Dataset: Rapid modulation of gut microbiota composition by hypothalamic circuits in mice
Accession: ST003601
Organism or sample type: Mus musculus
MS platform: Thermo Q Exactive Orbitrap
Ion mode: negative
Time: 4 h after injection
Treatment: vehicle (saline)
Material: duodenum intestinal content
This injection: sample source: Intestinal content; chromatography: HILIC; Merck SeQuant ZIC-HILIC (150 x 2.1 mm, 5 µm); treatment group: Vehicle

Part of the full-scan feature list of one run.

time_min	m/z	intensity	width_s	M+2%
22.98	196.9476	3.0e4	29	-
23.03	91.0220	8.1e4	39	-
23.03	229.0058	7.0e4	48	-
23.03	146.9732	6.9e4	103	-
23.03	73.9707	3.7e4	100	-
23.03	130.9935	3.6e4	51	-
23.03	135.9722	3.4e4	29	-
23.09	204.9250	8.8e4	64	-
23.09	94.9726	8.2e4	450	-
23.09	224.9998	7.8e4	350	-
23.09	177.0412	4.8e4	132	-
23.09	213.9172	4.5e4	55	-
23.09	327.0947	4.3e4	96	-
23.09	159.9663	3.9e4	58	-
23.09	143.0362	3.8e4	42	-
23.09	163.0411	3.1e4	29	-
23.14	92.9754	2.1e5	196	-
23.14	453.3044	5.7e4	189	-
23.14	239.0777	4.5e4	68	-
23.14	165.8375	4.5e4	55	-
23.14	295.2280	4.2e4	58	-
23.14	188.8586	3.5e4	58	-
23.14	272.9115	3.1e4	32	-
23.20	90.9811	4.2e5	45	-
23.20	182.9803	8.5e4	119	-
23.20	259.8159	6.1e4	39	-
23.25	316.9212	5.3e4	42	-
23.25	116.9084	5.0e4	64	-
23.25	135.9220	4.3e4	68	-
23.25	236.0052	3.8e4	19	-
23.25	74.0249	3.2e4	100	-
23.25	152.9971	3.2e4	19	-
23.25	201.0389	3.1e4	32	-
23.25	185.0129	2.8e4	23	-
23.30	174.0029	3.3e5	478	-
23.30	248.9219	1.3e5	39	-
23.30	131.0725	9.1e4	205	-
23.30	243.0625	3.5e4	22	-
23.30	153.0316	3.2e4	35	-
23.36	115.0161	4.9e4	90	-
23.36	179.9036	3.9e4	32	-
23.36	155.0474	3.6e4	29	-
23.36	325.2382	3.5e4	29	-
23.36	304.2363	3.1e4	39	-
23.36	171.0071	2.9e4	16	-
23.41	84.9437	4.4e4	32	-
23.41	292.9866	3.8e4	32	-
23.46	467.3016	5.6e4	87	-
23.46	114.9911	5.1e4	61	-
23.46	317.8299	3.0e4	52	-
23.52	248.9604	9.9e4	45	-
23.52	94.0121	6.8e4	395	-
23.52	265.9504	5.7e4	42	-
23.52	289.9020	4.7e4	90	-
23.52	177.9065	3.8e4	42	-
23.52	82.9466	3.7e4	64	-
23.52	299.9192	2.6e4	19	-
23.57	103.0410	1.2e5	263	-
23.57	235.9265	4.2e4	32	-
23.57	84.0097	3.5e4	22	-
23.63	211.9143	9.8e4	167	-
23.63	126.0210	4.3e4	132	-
23.68	190.9503	5.3e4	67	-
23.68	277.9062	5.0e4	29	-
23.79	245.8948	6.0e5	125	-
23.79	91.0276	4.5e5	80	-
23.79	247.8923	1.0e5	48	-
23.79	162.9835	5.0e4	157	-
23.79	144.0465	3.9e4	29	-
23.84	295.2278	5.0e4	29	-
23.84	254.0153	4.7e4	109	-
23.84	182.9009	3.9e4	29	-
23.84	270.9351	3.8e4	64	-
23.84	196.9223	3.7e4	29	-
23.89	220.8736	6.0e4	103	-
23.89	130.9934	4.3e4	51	-
23.89	148.9400	3.2e4	48	-
23.89	207.9403	3.2e4	22	-
23.89	451.2700	3.1e4	16	-
23.95	192.9295	4.6e5	51	-
23.95	91.0281	4.2e5	19	-
23.95	148.9198	9.1e4	42	-
23.95	92.0351	8.9e4	581	-
23.95	328.9039	7.6e4	35	-
23.95	173.0575	3.2e4	29	-
23.95	279.9012	2.2e4	35	-
24.00	146.9245	1.9e5	32	-
24.00	194.9250	1.8e5	54	-
24.00	226.9096	1.5e5	67	-
24.00	182.9977	1.0e5	74	-
24.00	260.9159	9.8e4	35	-
24.00	209.9196	9.6e4	71	-
24.00	228.9048	9.1e4	48	-
24.00	137.0467	5.6e4	257	-
24.00	146.0293	4.4e4	84	-
24.00	236.9544	4.1e4	61	-
24.00	245.9035	3.4e4	22	-
24.00	152.9971	3.2e4	26	-
24.00	325.2383	2.8e4	29	-
24.05	90.9808	4.5e5	29	-
24.05	243.0623	4.8e4	45	-
24.05	136.8957	4.6e4	135	-
24.05	262.9114	4.6e4	61	-
24.11	226.0654	5.6e4	254	-
24.11	292.9868	3.5e4	64	-
24.16	90.9344	5.2e4	32	-
24.16	146.9622	3.8e4	32	-
24.16	171.9481	3.2e4	32	-
24.16	154.0521	3.0e4	16	-
24.21	82.9465	4.9e4	19	-
24.27	228.9992	1.7e5	67	-
24.27	185.8461	3.5e4	45	-
24.27	165.0568	3.2e4	26	-
24.37	187.0985	6.0e4	64	-
24.37	191.8617	3.5e4	48	-
24.37	271.2275	3.0e4	38	-
24.43	68.9958	2.7e5	13	-
24.43	62.9853	3.7e4	106	-
24.48	187.8531	6.0e4	74	-
24.48	116.9084	5.6e4	54	-
24.48	453.3044	3.8e4	22	-
24.48	255.9218	3.1e4	19	-
24.53	213.9114	5.6e4	116	-
24.53	132.0679	5.6e4	186	-
24.53	96.9611	5.0e4	26	-
24.53	91.0327	3.8e4	26	-
24.53	129.0324	3.6e4	58	-
24.59	201.8485	7.2e4	55	-
24.64	170.8343	5.8e5	68	-
24.64	182.9970	1.2e5	103	-
24.64	214.9540	4.8e4	32	-
24.64	155.0475	3.4e4	39	-
24.69	90.9809	4.3e5	48	-
24.69	195.8559	3.0e5	51	-
24.69	172.8310	3.0e5	58	-
24.69	199.8504	1.5e5	55	-
24.69	84.9437	4.0e4	22	-
24.69	153.0317	3.5e4	55	-
24.75	197.8529	3.4e5	55	-
24.75	155.8753	5.6e4	203	-
24.75	180.0674	3.7e4	35	-
24.80	92.0107	9.0e4	64	-
24.80	183.0052	3.7e4	19	-
24.80	292.8960	3.2e4	26	-
24.85	168.8373	4.2e5	58	-
24.85	159.9875	4.4e4	48	-
24.85	450.2866	3.8e4	29	-
24.91	158.0582	1.2e5	87	-
24.91	174.8298	1.2e5	45	-
24.91	165.8378	6.1e4	29	-
24.91	213.9173	6.0e4	51	-
24.91	183.8492	4.6e4	55	-
24.91	228.9041	4.3e4	100	-
24.91	173.8322	3.8e4	39	-
24.96	129.0570	2.8e5	639	-
24.96	179.0572	5.3e4	350	-
24.96	176.8268	4.4e4	67	-
24.96	171.8353	4.3e4	64	-
25.01	162.0572	4.3e4	67	-
25.01	115.0163	4.3e4	26	-
25.01	295.2278	4.2e4	55	-
25.01	232.9321	4.0e4	29	-
25.07	187.8529	8.8e4	26	-
25.07	98.0257	4.2e4	103	-
25.07	332.8954	3.8e4	22	-
25.07	283.2646	3.3e4	35	-
25.07	236.0053	2.9e4	16	-
25.12	91.0277	3.9e5	74	-
25.12	195.9065	5.6e4	171	-
25.12	366.9850	3.4e4	32	-
25.12	171.0074	2.8e4	39	-
25.18	90.9815	3.9e5	45	-
25.18	91.0135	1.4e5	67	-
25.18	124.8923	8.5e4	190	-
25.18	182.9227	3.0e4	26	-
25.23	239.9039	8.4e4	116	-
25.23	217.8780	6.7e4	158	-
25.23	325.2386	4.6e4	135	-
25.23	160.8802	3.4e4	61	-
25.23	169.0630	3.2e4	110	-
25.28	91.0272	3.9e5	10	-
25.28	187.8533	8.5e4	51	-
25.28	91.0225	7.3e4	61	-
25.28	292.8961	5.6e4	103	-
25.28	317.8306	5.3e4	26	-
25.28	327.0948	4.4e4	19	-
25.28	248.0778	3.3e4	32	-
25.28	126.9061	2.9e4	42	-
25.34	68.9958	4.2e5	55	-
25.34	187.8696	8.5e4	23	-
25.34	142.9974	4.2e4	58	-
25.34	163.9300	3.4e4	35	-
25.34	226.1200	2.8e4	32	-
25.44	73.9707	2.9e4	29	-
25.50	68.9958	4.2e5	13	-
25.50	186.8984	4.1e5	190	-
25.50	157.0129	3.5e5	379	-
25.50	166.8340	2.1e5	264	-
25.50	195.0517	1.3e5	19	-
25.50	113.0257	6.1e4	254	-
